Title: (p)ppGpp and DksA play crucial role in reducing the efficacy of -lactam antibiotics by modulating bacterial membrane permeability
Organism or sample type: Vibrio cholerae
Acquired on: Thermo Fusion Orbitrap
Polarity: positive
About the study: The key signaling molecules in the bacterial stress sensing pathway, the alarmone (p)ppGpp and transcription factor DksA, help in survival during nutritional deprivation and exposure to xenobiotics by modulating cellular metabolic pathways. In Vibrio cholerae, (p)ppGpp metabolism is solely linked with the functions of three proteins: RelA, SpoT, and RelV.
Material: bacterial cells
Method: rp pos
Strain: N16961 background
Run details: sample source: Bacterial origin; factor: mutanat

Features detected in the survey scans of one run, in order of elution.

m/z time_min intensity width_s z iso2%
319.284 10.77 3.0e4 11 - -
696.472 10.77 2.7e4 21 2 -
421.223 10.77 1.7e4 7 - -
716.457 10.77 1.6e4 12 2 -
323.219 10.77 1.5e4 9 - -
558.509 10.77 1.1e4 44 - -
688.986 10.77 1.0e4 18 - -
645.492 10.77 1.0e4 7 - -
664.704 10.77 8.4e3 16 - -
669.067 10.80 8.1e3 19 - -
383.352 10.80 7.6e3 19 - -
237.221 10.80 7.4e3 32 - -
323.256 10.83 2.6e4 9 - -
121.017 10.83 7.5e3 23 - -
703.451 10.86 2.2e4 16 2 -
375.251 10.86 2.1e4 7 - -
359.709 10.86 2.0e4 21 2 -
465.249 10.86 1.8e4 7 - -
683.465 10.86 1.5e4 18 2 -
352.739 10.86 1.3e4 16 - -
764.417 10.86 1.1e4 16 - -
688.716 10.86 1.0e4 16 - -
697.477 10.86 8.8e3 25 - -
120.981 10.86 7.8e3 12 - -
356.734 10.86 6.3e3 11 - -
573.400 10.89 2.4e4 7 - -
810.557 10.89 2.4e4 7 - -
350.267 10.89 2.3e4 7 - -
815.512 10.89 1.8e4 7 - -
687.979 10.89 1.6e4 14 - -
699.474 10.89 1.3e4 14 2 -
788.416 10.89 1.2e4 12 - -
732.456 10.89 1.0e4 12 - -
726.448 10.89 7.7e3 11 - -
723.509 10.92 2.7e4 11 - -
617.427 10.92 2.4e4 7 - -
529.373 10.92 2.0e4 7 - -
485.347 10.92 1.8e4 7 - -
223.206 10.92 7.4e3 27 - -
429.198 10.98 2.0e4 14 - -
